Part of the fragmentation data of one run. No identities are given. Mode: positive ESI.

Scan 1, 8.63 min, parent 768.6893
strong (>30%): 768.683
medium (5-30%): 88.112 282.279 389.307 579.543 627.530
weak (<5%): 341.307 579.516 751.479 751.537

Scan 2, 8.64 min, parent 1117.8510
strong (>30%): 727.565 1117.840
weak (<5%): 413.270 1059.765

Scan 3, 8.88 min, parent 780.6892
strong (>30%): 597.483 721.480 744.459 745.623
medium (5-30%): 102.127 184.071 369.348 475.334 639.567 763.646

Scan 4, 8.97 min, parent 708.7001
strong (>30%): 708.698
medium (5-30%): 59.062 409.332 603.534
weak (<5%): 264.267 411.348 435.349 575.503 632.637 650.642

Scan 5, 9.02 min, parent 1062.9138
strong (>30%): 672.625 1045.847 1062.904
medium (5-30%): 310.311 311.314 413.268 637.559 638.562
weak (<5%): 282.278 666.593

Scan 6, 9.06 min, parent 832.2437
strong (>30%): 832.247
medium (5-30%): 281.051 355.071
weak (<5%): 221.083 341.019 415.038 429.090 503.108 577.128 773.512

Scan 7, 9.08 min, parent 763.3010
strong (>30%): 616.179
medium (5-30%): 763.304
weak (<5%): 184.072 703.284

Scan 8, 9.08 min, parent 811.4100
strong (>30%): 811.409
medium (5-30%): 184.071 709.380
weak (<5%): 185.076 752.539

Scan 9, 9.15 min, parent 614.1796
strong (>30%): 614.183
medium (5-30%): 555.169 597.385
weak (<5%): 281.018 335.117 336.142 555.204 563.345 579.554 597.554

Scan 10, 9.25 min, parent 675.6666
strong (>30%): 640.631
medium (5-30%): 360.353 675.669
weak (<5%): 658.642

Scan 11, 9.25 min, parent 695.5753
strong (>30%): 580.540 695.584
medium (5-30%): 369.353
weak (<5%): 327.245 579.528

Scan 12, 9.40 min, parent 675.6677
strong (>30%): 640.630
medium (5-30%): 360.352 675.669
weak (<5%): 658.639

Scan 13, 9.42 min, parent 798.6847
strong (>30%): 391.283 798.681
medium (5-30%): 88.111 149.022 167.034 279.160 780.559
weak (<5%): 408.317 680.604 680.633

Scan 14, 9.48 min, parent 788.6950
strong (>30%): 788.686
medium (5-30%): 102.127 184.072
weak (<5%): 185.073 489.394 491.409 517.424 573.486 601.522 687.564

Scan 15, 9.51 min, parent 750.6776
strong (>30%): 750.678
medium (5-30%): 88.112
weak (<5%): 748.286

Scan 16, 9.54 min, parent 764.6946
strong (>30%): 579.536 764.689
medium (5-30%): 102.128 617.183
weak (<5%): 413.264 493.424 575.511 616.166 616.192 623.506

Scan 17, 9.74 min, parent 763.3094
strong (>30%): 616.178
medium (5-30%): 763.302
weak (<5%): 184.073 703.293

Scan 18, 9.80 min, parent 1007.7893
strong (>30%): 1007.784
medium (5-30%): 947.717 949.716
weak (<5%): 59.062 616.176 643.490 645.501 949.772 990.818 990.869

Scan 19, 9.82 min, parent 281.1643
strong (>30%): 149.022 150.026 151.028
medium (5-30%): 206.088 207.091 281.165
weak (<5%): 121.027 122.031 123.033 205.086

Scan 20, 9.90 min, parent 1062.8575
strong (>30%): 1062.848
medium (5-30%): 88.112
weak (<5%): 184.069 508.109 977.720 981.563 995.555 1002.700 1044.976 1045.649

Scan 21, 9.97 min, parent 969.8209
strong (>30%): 623.505 624.509 648.509 650.525 952.750
medium (5-30%): 339.289 647.506 649.519 670.489 672.509

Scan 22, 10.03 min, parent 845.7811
strong (>30%): 547.475 548.477 550.492 572.478 573.491 574.494 576.509 600.510 828.718
medium (5-30%): 571.473

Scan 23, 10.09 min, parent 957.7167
strong (>30%): 875.716 957.713
medium (5-30%): 899.710
weak (<5%): 899.748 954.791

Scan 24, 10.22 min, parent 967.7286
strong (>30%): 88.112
medium (5-30%): 89.115 349.211 430.378 431.387 663.506 901.728 950.787
weak (<5%): 964.786

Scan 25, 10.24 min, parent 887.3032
strong (>30%): 582.838 887.303
medium (5-30%): 581.835 613.891 614.893
weak (<5%): 59.062 583.840 615.917 786.610 877.727

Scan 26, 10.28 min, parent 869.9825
strong (>30%): 782.575 811.598
medium (5-30%): 184.076 265.269 549.493 563.517 565.821 811.632 811.667 853.743

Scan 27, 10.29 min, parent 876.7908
strong (>30%): 876.786
medium (5-30%): 576.507 577.508 578.512 579.517 601.514 602.517 603.521 859.761
weak (<5%): 575.502

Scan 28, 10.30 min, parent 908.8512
strong (>30%): 604.601 890.831
medium (5-30%): 264.268 586.592 903.749
weak (<5%): 890.733

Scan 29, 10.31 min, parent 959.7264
strong (>30%): 877.729 959.730
weak (<5%): 901.731

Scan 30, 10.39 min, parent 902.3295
strong (>30%): 597.864 902.327
medium (5-30%): 579.521 580.528 613.893
weak (<5%): 578.519 596.868 598.870 602.521 884.763

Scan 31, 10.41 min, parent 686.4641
strong (>30%): 149.023 279.158 391.284
medium (5-30%): 167.033 205.084 686.460
weak (<5%): 261.148 408.318

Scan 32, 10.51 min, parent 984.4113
strong (>30%): 984.409
medium (5-30%): 88.112 102.128

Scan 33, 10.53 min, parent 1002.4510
strong (>30%): 1002.452
medium (5-30%): 102.128
weak (<5%): 103.132 627.531 629.548 653.552 703.565 920.291 985.802 985.837

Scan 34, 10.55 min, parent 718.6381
strong (>30%): 371.359 718.638
medium (5-30%): 369.353 370.355 372.362 373.367
weak (<5%): 396.373 397.376 617.184 701.618

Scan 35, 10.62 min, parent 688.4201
strong (>30%): 369.353
medium (5-30%): 257.230 367.337 392.281 653.489
weak (<5%): 295.230 327.258 393.291 393.303

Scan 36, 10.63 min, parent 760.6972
strong (>30%): 88.111 184.073 760.694
medium (5-30%): 88.076 185.076

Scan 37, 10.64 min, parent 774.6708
strong (>30%): 774.676
medium (5-30%): 102.090 102.126 369.352
weak (<5%): 184.074 343.189 344.207 470.436 470.455 673.599

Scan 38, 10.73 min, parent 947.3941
strong (>30%): 947.388
medium (5-30%): 610.879 611.881 642.932 643.944 644.942
weak (<5%): 612.860 612.893 612.918 645.954

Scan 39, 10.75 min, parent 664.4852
strong (>30%): 369.353
medium (5-30%): 496.267 608.394 629.539 647.547 647.598 647.677
weak (<5%): 179.180 608.419 647.577

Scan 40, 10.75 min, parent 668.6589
strong (>30%): 369.353 370.356 371.359
weak (<5%): 147.116 161.132 162.135 244.214

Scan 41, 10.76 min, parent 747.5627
strong (>30%): 747.561
medium (5-30%): 319.195 369.353 379.218
weak (<5%): 135.116 147.114 161.130 175.150 229.189 732.471

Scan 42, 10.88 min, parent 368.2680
strong (>30%): 88.112 89.116 368.270
medium (5-30%): 90.119
weak (<5%): 323.310 351.169 351.240 351.268

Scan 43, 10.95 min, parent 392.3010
strong (>30%): 149.023 150.026
medium (5-30%): 167.032 168.037 279.159 280.163
weak (<5%): 57.071 71.086 113.133 262.151

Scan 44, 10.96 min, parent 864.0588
strong (>30%): 563.544 564.547
medium (5-30%): 578.520 589.568 590.568 591.573 603.539 604.529 828.813 846.812

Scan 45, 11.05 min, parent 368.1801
strong (>30%): 88.112 89.115
medium (5-30%): 90.119
weak (<5%): 323.313

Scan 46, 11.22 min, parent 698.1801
strong (>30%): 638.159 698.180
medium (5-30%): 521.144 594.170 656.176

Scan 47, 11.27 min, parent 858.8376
strong (>30%): 559.546 561.562 563.572
medium (5-30%): 535.548 557.539 585.558 587.567 793.558 841.792 841.827

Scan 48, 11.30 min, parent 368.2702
strong (>30%): 88.112 89.115 368.269
medium (5-30%): 90.118
weak (<5%): 199.969 323.304

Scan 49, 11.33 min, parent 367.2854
strong (>30%): 88.112 89.115

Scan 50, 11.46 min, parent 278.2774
strong (>30%): 149.022
medium (5-30%): 98.975 158.011 205.086
weak (<5%): 121.027

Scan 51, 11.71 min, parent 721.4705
strong (>30%): 721.478
medium (5-30%): 661.145
weak (<5%): 59.063 451.224 522.146 580.538 617.164 679.157 719.169 719.217

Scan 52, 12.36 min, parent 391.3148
strong (>30%): 149.022
medium (5-30%): 167.033 279.159
weak (<5%): 71.086 113.132 261.146

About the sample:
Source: Mus musculus
Study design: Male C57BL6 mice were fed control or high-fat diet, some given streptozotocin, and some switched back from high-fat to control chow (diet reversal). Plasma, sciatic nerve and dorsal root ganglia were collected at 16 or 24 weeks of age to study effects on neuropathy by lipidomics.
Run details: material: plasma; time: 24 weeks of age; strain: C57BL/6; treatment: high-fat diet
Project: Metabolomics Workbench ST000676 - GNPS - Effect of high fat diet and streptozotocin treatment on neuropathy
